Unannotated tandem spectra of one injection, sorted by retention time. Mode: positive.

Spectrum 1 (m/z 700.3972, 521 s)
vs 50-100% | 228.1374 256.1317 320.1488 528.3270 640.4512
s 20-50% | 226.9501 229.1197 246.1477 274.1429 302.1385 416.2013 588.3480
m 5-20% | 321.1490 529.3330

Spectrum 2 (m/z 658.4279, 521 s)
vs 50-100% | 225.0767
s 20-50% | 179.0702 207.0645 546.3779 549.3392 601.4482
m 5-20% | 133.0605 135.0802 226.0800 322.1235 377.1919 434.2412 547.3767 602.4531

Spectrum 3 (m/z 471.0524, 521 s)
vs 50-100% | 116.0518 172.1162
s 20-50% | 129.9895 173.1205 469.3414
m 5-20% | 128.1409 144.1665 184.8871 213.9752 250.1860 289.0366 290.0288 315.1702 438.2906

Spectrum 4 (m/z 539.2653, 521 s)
vs 50-100% | 497.2768
s 20-50% | 441.2195 498.2775
m 5-20% | 96.1165 135.0027 282.2764 284.3226 429.8201 442.2218 479.2566 498.3245 536.5729 536.6006 537.3360

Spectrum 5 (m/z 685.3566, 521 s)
vs 50-100% | 335.2217 519.3644 683.4948
s 20-50% | 391.2744 430.2816 487.3064 515.9049 520.3694 571.3781 575.3252 626.4311 627.4365 666.4142 683.4394

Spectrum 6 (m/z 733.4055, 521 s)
vs 50-100% | 226.9495 261.0769 279.0839 561.3347 673.4583
s 20-50% | 187.0719 221.0898 280.0936 373.1599 449.2221 473.8305 562.3347 621.3539 662.4671

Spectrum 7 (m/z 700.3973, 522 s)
vs 50-100% | 246.1482 256.1330 274.1442 320.1489 416.2033 528.3252 640.4520
s 20-50% | 201.1285 226.9478 228.1409 229.1177 302.1393 588.3541 641.4616

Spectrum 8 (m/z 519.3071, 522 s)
vs 50-100% | 407.2397
s 20-50% | 408.2433
m 5-20% | 129.9908 191.0698 191.1028 270.3126 277.1074 290.3272 295.1147 296.1179 409.2370 509.3131 517.2952 517.3772

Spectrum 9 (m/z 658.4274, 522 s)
vs 50-100% | 207.0637 225.0759 549.3370
s 20-50% | 133.0638 161.0567 179.0713 226.0778 377.1913 434.2503 435.2572 489.3186 546.3739 547.3782 601.4399

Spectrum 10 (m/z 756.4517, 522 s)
vs 50-100% | 246.1495 256.1332 274.1429 320.1496 360.1412 472.2652 584.3933 644.4041 696.5257
s 20-50% | 175.0763 292.1492 302.1351 317.1671 321.1541

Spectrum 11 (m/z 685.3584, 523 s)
vs 50-100% | 519.3625 626.4367
s 20-50% | 488.4318 514.3143 520.3885 683.4986
m 5-20% | 159.9731 182.8955 377.0412 402.3937 510.4096 520.9800 595.3962 682.9243

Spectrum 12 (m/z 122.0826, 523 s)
vs 50-100% | 106.0658
s 20-50% | 105.9206 107.0522 107.0742 120.0900
m 5-20% | 104.0467 107.8774

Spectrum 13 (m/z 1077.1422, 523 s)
vs 50-100% | 129.9876 266.9986 267.0271 281.0536 285.0072 299.0626 355.0650 356.0654 371.1019 446.1248
s 20-50% | 157.1389 226.0412 341.0096 412.3064

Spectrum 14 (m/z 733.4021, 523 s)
vs 50-100% | 98.0617 154.0533 189.0970 217.0897 225.0668 235.0881 302.1472 366.1999 408.1950 561.3395 562.3641 566.4795 621.3643 661.4578

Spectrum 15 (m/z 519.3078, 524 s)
vs 50-100% | 407.2400
s 20-50% | 408.2412
m 5-20% | 295.1157 409.2483 463.2890 464.3113 517.3705
w 0-5% | 180.8692 326.9731 351.1712 405.2732 485.7658 513.9858 516.2667

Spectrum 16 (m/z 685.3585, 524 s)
vs 50-100% | 519.3654 683.5549
s 20-50% | 226.9487 232.1316 311.2943 392.1680 431.2780 520.3665 523.2720 610.9041 617.3449 627.4450 683.4265 683.4590

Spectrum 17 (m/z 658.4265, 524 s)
vs 50-100% | 225.0741
s 20-50% | 207.0644 549.3380 601.4463
m 5-20% | 179.0699 273.7420 377.1942 434.2434 437.2249 489.3148 519.3638 520.3640 546.3780 550.3544

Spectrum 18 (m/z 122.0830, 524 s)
vs 50-100% | 106.0655
s 20-50% | 107.0720
m 5-20% | 103.0504 106.9143 108.0783

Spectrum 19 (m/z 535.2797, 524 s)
vs 50-100% | 139.0726 156.0780 195.1350 197.9921 265.1897 282.2738 332.1502 343.1127 345.9793 465.1849 472.0303 532.4852 532.8593 533.3295

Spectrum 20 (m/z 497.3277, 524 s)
vs 50-100% | 153.0543 181.0497 495.3410
s 20-50% | 109.0649 110.0691 110.0718 156.1128 164.0487 171.0681 182.0527 263.2036 383.2192 459.1994 495.2923

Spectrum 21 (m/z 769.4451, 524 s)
vs 50-100% | 108.0839 226.9511 303.2148 332.1852 388.2405 389.2048
s 20-50% | 216.1290 333.1861 345.2173 389.2478 473.7787 700.4813 766.5793 767.5530

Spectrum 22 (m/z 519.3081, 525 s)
vs 50-100% | 407.2403
s 20-50% | 408.2434
m 5-20% | 295.1155 517.3825
w 0-5% | 237.9962 246.2141 296.1196 333.1665 351.1776 373.7643 409.2465 463.2979 464.3036 469.2032

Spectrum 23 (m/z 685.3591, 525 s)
vs 50-100% | 519.3649 520.3705 683.4896
s 20-50% | 228.9502 233.0941 241.8525 270.8689 302.2203 324.1512 440.2090 497.7125 589.3910 626.6219 673.3432

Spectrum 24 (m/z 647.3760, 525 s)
vs 50-100% | 535.3207
s 20-50% | 423.2095 536.3255 645.4949
m 5-20% | 154.0017 207.0889 347.1802 350.1269 405.2104 473.1294 562.3765 632.7494 644.5782 645.0432

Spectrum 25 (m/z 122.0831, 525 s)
vs 50-100% | 106.0671 107.0722
m 5-20% | 108.1361 120.0792

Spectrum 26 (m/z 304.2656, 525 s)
vs 50-100% | 212.2344
s 20-50% | 127.1703 148.1122 151.9587 172.0015 189.1466 263.1458 273.1368 287.1557 302.2826
m 5-20% | 160.9868 213.2426 275.1468

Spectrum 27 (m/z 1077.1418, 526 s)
vs 50-100% | 223.0641 281.0551 299.0563 300.0580 355.0705 356.0662 373.0902
s 20-50% | 146.9833 192.0093 267.0034 357.0608 359.0250 413.3117 685.4319

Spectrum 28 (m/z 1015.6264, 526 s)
vs 50-100% | 519.3638
s 20-50% | 520.3680
m 5-20% | 135.0030 158.9636 179.0621 224.0175 226.9506 353.2095 407.2379 408.2560 515.9013 521.3658 669.4242 756.5100

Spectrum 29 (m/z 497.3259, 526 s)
vs 50-100% | 181.0523 226.9501 495.3445
s 20-50% | 107.0482 109.0691 119.8809 123.0016 129.9888 158.9691 184.8848 241.1072 264.0732 290.7958 383.2383

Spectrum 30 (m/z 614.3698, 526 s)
vs 50-100% | 502.3120 503.3204
s 20-50% | 390.1867 428.2439 446.2470 567.3425
m 5-20% | 193.8224 391.1897 494.6577 501.5911 529.3994 558.3862 559.3705 578.3019

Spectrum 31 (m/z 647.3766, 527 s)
vs 50-100% | 535.3245 645.4896
s 20-50% | 121.0099 172.1178 179.1072 241.0513 311.0668 419.2905 423.1959 518.3079 536.3250 537.3416
m 5-20% | 188.1433 249.9282

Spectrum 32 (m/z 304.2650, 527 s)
vs 50-100% | 212.2346
s 20-50% | 210.1990 213.2396
m 5-20% | 117.8391 247.1359 271.7340 286.9362
w 0-5% | 198.0174 293.1418

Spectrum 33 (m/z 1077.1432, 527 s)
vs 50-100% | 226.9526 281.0494 341.0149 355.0730 356.0697 357.0645 429.0893 685.4355
s 20-50% | 217.0869 265.9617 299.0598 335.1930 417.2653 686.4286

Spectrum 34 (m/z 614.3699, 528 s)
vs 50-100% | 502.3121
s 20-50% | 390.1876 503.3128
m 5-20% | 236.2124 240.9524 372.1812 446.2499 447.2592 508.2629 544.4318 558.3732 599.2194 611.3439 611.6028

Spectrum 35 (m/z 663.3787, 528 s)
vs 50-100% | 383.1389 439.2013 495.2640 551.3254 661.4612
s 20-50% | 327.0777 440.2082 496.2614 552.3362 607.3897
m 5-20% | 172.1198 207.0654 384.1414 441.2028

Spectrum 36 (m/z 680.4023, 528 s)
vs 50-100% | 439.1986 495.2655 551.3290 607.3900
s 20-50% | 383.1371 440.2077 496.2722 552.3319 553.3248 608.3961
m 5-20% | 327.0783 441.2041 614.4373 615.4329

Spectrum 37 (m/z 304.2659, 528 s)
vs 50-100% | 212.2353
s 20-50% | 104.1158 117.8542 126.1175 195.1322 212.2599 242.2454 260.1357 263.1487 273.2286
m 5-20% | 209.0407 222.2069

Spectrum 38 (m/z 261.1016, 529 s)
vs 50-100% | 196.1009 203.0788 232.1044 242.8989 245.1134 246.1201 247.1171 248.1317
s 20-50% | 106.0498
m 5-20% | 172.9421 247.7933

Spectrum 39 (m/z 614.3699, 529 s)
vs 50-100% | 502.3128
s 20-50% | 390.1859 503.3212
m 5-20% | 142.9364 239.1058 316.1157 372.1808 391.1937 473.6970 502.1910 503.9877 507.3351 558.3757 612.4089

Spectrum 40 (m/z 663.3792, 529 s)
vs 50-100% | 439.2027 495.2622 551.3282
s 20-50% | 383.1403 440.2054 496.2686 607.3942 661.4637
m 5-20% | 327.0789 328.0869 384.1423 497.2610 552.3298 553.3318

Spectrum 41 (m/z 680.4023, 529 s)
vs 50-100% | 439.2008 495.2669 551.3283
s 20-50% | 383.1386 496.2684 552.3332 607.3890 663.4482
m 5-20% | 307.1094 327.0741 440.2061 608.3934 609.3865 614.4405

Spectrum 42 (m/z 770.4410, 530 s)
vs 50-100% | 108.0805
s 20-50% | 109.0815 226.9513
m 5-20% | 106.0888 106.1052 158.9687 195.1019 337.1088 444.8233 631.3933 685.4219 702.4246 727.3593 728.3887

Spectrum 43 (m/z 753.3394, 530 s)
vs 50-100% | 685.4330
s 20-50% | 320.1481 472.2643 686.4411 696.5168
m 5-20% | 228.1375 256.1279 274.1484 292.1543 302.1400 449.2169 584.3931 585.3934 687.4432

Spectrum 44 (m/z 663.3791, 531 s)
vs 50-100% | 383.1420 439.2003 495.2650 551.3252
s 20-50% | 327.0773 384.1429 496.2675 552.3299 607.3881
m 5-20% | 440.2059 497.2784 601.4389 608.3889 661.4683

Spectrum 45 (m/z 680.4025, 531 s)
vs 50-100% | 439.2020 495.2639 551.3276
s 20-50% | 383.1402 440.2061 496.2665 552.3310 607.3874 608.3880 663.4575
m 5-20% | 327.0768 384.1480 497.2725 521.3901

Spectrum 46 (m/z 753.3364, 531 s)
vs 50-100% | 584.3832 685.4320 686.4438
s 20-50% | 228.1389 246.1531 256.1356 274.1411 292.1550 302.1341 320.1489 360.1364 472.2654 501.3461 644.4140

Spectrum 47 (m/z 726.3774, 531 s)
vs 50-100% | 685.4366
s 20-50% | 686.4384
m 5-20% | 687.4417
w 0-5% | 688.4453

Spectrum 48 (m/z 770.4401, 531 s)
vs 50-100% | 108.0804
s 20-50% | 109.0804 685.4349
m 5-20% | 132.9897 156.9572 158.9628 226.9523 366.2007 495.2827 608.3829 682.6970 687.4213 702.4515 750.2334

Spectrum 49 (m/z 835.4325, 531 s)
vs 50-100% | 173.0785
s 20-50% | 175.1209
m 5-20% | 130.1273 169.0716 170.0886 170.8707 171.0625 172.1092 174.0826 174.1274 218.1088 226.9484 362.9347 685.4377

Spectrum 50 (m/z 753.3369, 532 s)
vs 50-100% | 685.4384 686.4365
s 20-50% | 584.3939
m 5-20% | 173.0628 256.1354 274.1465 292.1589 302.1318 320.1494 472.2630 473.2665 585.3920 686.2578 687.4369

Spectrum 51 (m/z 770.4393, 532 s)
vs 50-100% | 108.0805
s 20-50% | 109.0794 226.9482
m 5-20% | 158.9657 210.1503 265.9760 276.0919 301.9990 389.9098 455.1706 559.3415 685.4373 686.4432 745.4007

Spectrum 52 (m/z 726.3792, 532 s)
vs 50-100% | 685.4363
s 20-50% | 686.4381
m 5-20% | 687.4411
w 0-5% | 688.4458 703.4397

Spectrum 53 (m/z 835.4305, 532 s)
vs 50-100% | 173.0787
m 5-20% | 172.1124 173.1189 175.1237 176.1261 176.1434 226.9527 430.9136 685.4388 780.0294 833.5491
w 0-5% | 107.9727 170.0937 731.4808

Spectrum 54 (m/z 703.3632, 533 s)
vs 50-100% | 158.9617 226.9529 701.4986
s 20-50% | 256.1321 307.1981 361.2552 375.7216 376.1793 394.2326 459.3142 506.5647 531.6737 594.3940 701.4025

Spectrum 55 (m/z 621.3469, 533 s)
vs 50-100% | 241.1073 253.0656 265.9718 311.2860 395.9731 447.2950 507.3623 518.3725 545.3571 584.8729 618.4748 619.4093 619.4405 619.4952

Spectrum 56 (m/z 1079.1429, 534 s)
vs 50-100% | 226.9499 1077.2582
s 20-50% | 249.0195 355.0708 413.2605 686.4451
m 5-20% | 150.0193 191.9124 271.9766 283.0958 360.0302 378.8944 417.2061 419.2431

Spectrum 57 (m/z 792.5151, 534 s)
vs 50-100% | 130.1599
s 20-50% | 685.4407
m 5-20% | 126.1130 128.1411 131.1650 133.0788 185.0793 226.9531 227.0506 262.1230 461.3382 466.3099 554.2217 686.4443

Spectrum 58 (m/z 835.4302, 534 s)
vs 50-100% | 173.0780
s 20-50% | 175.1247 226.9515
m 5-20% | 140.0765 158.9652 172.1130 173.1096 174.1332 176.1415 343.1716 430.9100 453.1550 685.4365 833.0914

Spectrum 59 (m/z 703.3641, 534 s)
vs 50-100% | 158.9649 226.9514 701.4044 701.5079
s 20-50% | 101.8579 270.0992 285.0378 300.0682 307.1140 433.0857 589.3824 637.3922 639.6149 639.7357

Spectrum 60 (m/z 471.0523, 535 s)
vs 50-100% | 172.1164
s 20-50% | 116.0512 128.1434 129.9886
m 5-20% | 104.9867 129.1459 165.1133 204.0872 215.9535 294.0862 429.3293 469.1507 469.3287 469.3835

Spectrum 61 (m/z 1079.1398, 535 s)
vs 50-100% | 1077.2603
s 20-50% | 357.0605
m 5-20% | 196.8763 226.9492 243.9394 269.0047 352.9285 413.3132 415.3427 417.2714 419.1720 421.2370 685.4264 686.4354

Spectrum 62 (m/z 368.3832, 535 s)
vs 50-100% | 142.1569 233.9087 285.2967 322.1437 366.3194
s 20-50% | 121.1018 236.0411 324.3227
m 5-20% | 150.8492

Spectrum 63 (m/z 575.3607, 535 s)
vs 50-100% | 463.3018
s 20-50% | 261.2474 371.1592 464.3155 573.3975 573.4512
m 5-20% | 123.1184 147.8553 279.7473 295.1862 351.1808 469.3231 572.2014 573.5303

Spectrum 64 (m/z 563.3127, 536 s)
vs 50-100% | 109.9167 158.9668 224.0886 561.3983
s 20-50% | 110.0879 151.1451 226.9552 248.7590 271.1600 277.2598 281.2939 282.2879 429.2386 560.4988

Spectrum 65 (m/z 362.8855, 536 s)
vs 50-100% | 158.9647
s 20-50% | 148.9657 226.9512 243.1164 250.9894 269.3018
m 5-20% | 360.9443

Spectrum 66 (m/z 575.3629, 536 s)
vs 50-100% | 463.2981
s 20-50% | 351.1799 464.3021 573.4449
m 5-20% | 218.9144 222.0556 225.0370 290.7003 376.3846 529.3669 537.6547 538.4118 572.4966 575.3665

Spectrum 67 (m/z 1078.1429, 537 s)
vs 50-100% | 226.9504 281.0470 357.0604 371.1036 415.1946 685.4309
s 20-50% | 162.9392 228.0503 282.0464 299.0556 355.0682 356.0696 361.0351 686.4335

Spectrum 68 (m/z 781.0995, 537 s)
vs 50-100% | 122.0962
m 5-20% | 158.9656 216.9232 226.9593 401.2169 441.0448 492.9327 778.6550 779.5702
w 0-5% | 107.0815 118.1049 122.1194 282.0488 685.4125

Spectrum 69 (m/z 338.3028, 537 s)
vs 50-100% | 95.0872 97.1024 184.8899 201.2028 203.0929 258.2805 262.1037 296.3156 314.1712
s 20-50% | 128.9424 230.0864

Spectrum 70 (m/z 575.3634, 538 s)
vs 50-100% | 463.3011
s 20-50% | 351.1754 464.3044 465.3081
m 5-20% | 178.0911 295.1975 333.1624 352.1754 371.1642 573.3995 575.3581
w 0-5% | 182.0488 351.2131 380.7874

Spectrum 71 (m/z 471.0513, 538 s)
vs 50-100% | 116.0537 172.1138 469.3286
s 20-50% | 128.1451 173.1162 208.0836 288.0497 329.1592 380.9466 391.1834 408.2514
m 5-20% | 129.9909 151.0840 280.8936

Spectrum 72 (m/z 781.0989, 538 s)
vs 50-100% | 122.0959
m 5-20% | 102.1212 107.0728 117.1057 118.1251 123.0933 226.9555 333.2428 341.0368 457.2143 575.4264 695.1220 779.5309 779.5782

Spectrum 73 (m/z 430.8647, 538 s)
vs 50-100% | 158.9624 311.2937 429.3176
s 20-50% | 111.0421 144.0734 161.0270 176.9669 205.2000 226.9488 244.0576 300.1925 306.9015 414.3295
m 5-20% | 203.0504

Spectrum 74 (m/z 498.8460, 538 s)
vs 50-100% | 158.9637 226.9551
s 20-50% | 129.1617 137.9931 141.0179 172.1083 174.0168 184.8883 367.1908 385.0008 443.2921 458.3086 464.1983 479.3047

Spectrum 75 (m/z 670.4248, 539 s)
vs 50-100% | 334.1221 558.3737
s 20-50% | 175.0793 226.9507 245.7210 283.2615 312.2961 428.2406 446.2485 559.3746 560.3752 667.5428 668.4514 668.5405

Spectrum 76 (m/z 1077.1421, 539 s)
vs 50-100% | 226.9538 268.9987 343.0255 355.0734 356.0668 359.0277 361.0508 362.0536 371.0990 374.0915 430.9205 504.2738 685.4302 715.3000

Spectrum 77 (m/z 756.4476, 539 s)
vs 50-100% | 226.9491 420.1635 584.3892
s 20-50% | 202.1414 256.1346 292.1537 342.0303 532.2723 586.4197 591.3818 601.4815 644.4282 685.4177 752.5026

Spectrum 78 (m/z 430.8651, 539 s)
vs 50-100% | 158.9655 311.2919 312.2698 429.3126
s 20-50% | 108.8741 149.0218 158.9079 184.8983 202.9033 224.1367 312.3092 313.2940 374.1646 429.2559

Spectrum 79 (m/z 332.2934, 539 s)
vs 50-100% | 240.2650
s 20-50% | 119.0802 166.9625 212.1223 241.2772 291.1599 301.1676 330.1516
m 5-20% | 289.1624 318.1988

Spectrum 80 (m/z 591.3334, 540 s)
vs 50-100% | 385.1849 589.4182 589.4352
s 20-50% | 134.1119 191.1839 243.1168 265.1804 267.1154 281.3077 311.2894 450.1573 516.4439 546.3705 588.7052

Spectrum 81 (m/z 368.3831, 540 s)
vs 50-100% | 182.8016 227.0810 255.0762 268.9856 276.0025 297.1560 301.2006 321.3054 322.9055 324.3225 326.3369 330.1335 341.1733 362.8947

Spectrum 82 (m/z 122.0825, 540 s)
vs 50-100% | 106.0652 107.0715
s 20-50% | 105.9536 120.0793
m 5-20% | 100.1262 105.9720

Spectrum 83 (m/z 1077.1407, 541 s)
vs 50-100% | 207.0288 226.9485 299.0641 355.0704 356.0705 357.0598 359.0268 379.9263 430.1003
s 20-50% | 114.1252 236.0599 243.0579 360.0306 685.4416

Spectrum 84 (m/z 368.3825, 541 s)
vs 50-100% | 176.7872 268.9824 282.2766 284.2964 292.2842 304.8902 324.3242 328.3570
s 20-50% | 282.1061 307.1042 324.8360 366.1701

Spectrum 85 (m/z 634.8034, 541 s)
vs 50-100% | 158.9642 226.9492
s 20-50% | 227.9606 283.2689
m 5-20% | 146.9785 153.8709 249.1646 309.3018 331.9368 437.9708 486.4951 544.1680 565.4011 631.8588

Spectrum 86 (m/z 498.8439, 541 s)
vs 50-100% | 158.9659
s 20-50% | 184.8902
m 5-20% | 123.9503 129.9979 159.9633 172.1164 177.0148 193.1554 226.9491 236.9873 293.1865 367.7255 437.2256 496.3506

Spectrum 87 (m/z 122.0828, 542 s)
vs 50-100% | 106.0674 107.0732
s 20-50% | 104.0448 107.0544
m 5-20% | 107.0297 107.1264

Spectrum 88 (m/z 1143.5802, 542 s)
vs 50-100% | 219.1801 226.9533 430.9127 465.2186 541.1122
s 20-50% | 216.9170 362.9306 582.1035 682.7275 737.1859 844.5419 1019.7078 1079.2334 1126.9807

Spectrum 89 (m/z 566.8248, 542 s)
vs 50-100% | 158.9631 226.9521
s 20-50% | 563.3660
m 5-20% | 109.0631 153.0498 159.9657 181.0466 242.9337 492.8361 519.3920 546.1982 564.3833 564.6025 565.2398

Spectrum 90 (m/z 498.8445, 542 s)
vs 50-100% | 158.9637 226.9495
s 20-50% | 140.9566 194.1357 201.0930 231.0325 252.8881 253.1699 289.7683 496.4788 497.2551 497.3039
m 5-20% | 309.0811 480.3907

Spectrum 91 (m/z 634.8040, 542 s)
vs 50-100% | 158.9639 226.9519
m 5-20% | 119.9266 150.9741 159.9657 160.8529 198.8276 283.2596 294.9422 391.2310 588.3621 598.3044 604.3459 610.4030

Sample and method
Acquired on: maXis
Preparation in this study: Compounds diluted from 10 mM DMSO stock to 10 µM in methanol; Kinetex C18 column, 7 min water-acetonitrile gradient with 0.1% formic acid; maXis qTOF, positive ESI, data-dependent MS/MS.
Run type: standard
Material: natural product library compound MLS000736497
Method: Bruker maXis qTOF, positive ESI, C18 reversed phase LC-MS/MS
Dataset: NIH Natural Products Library
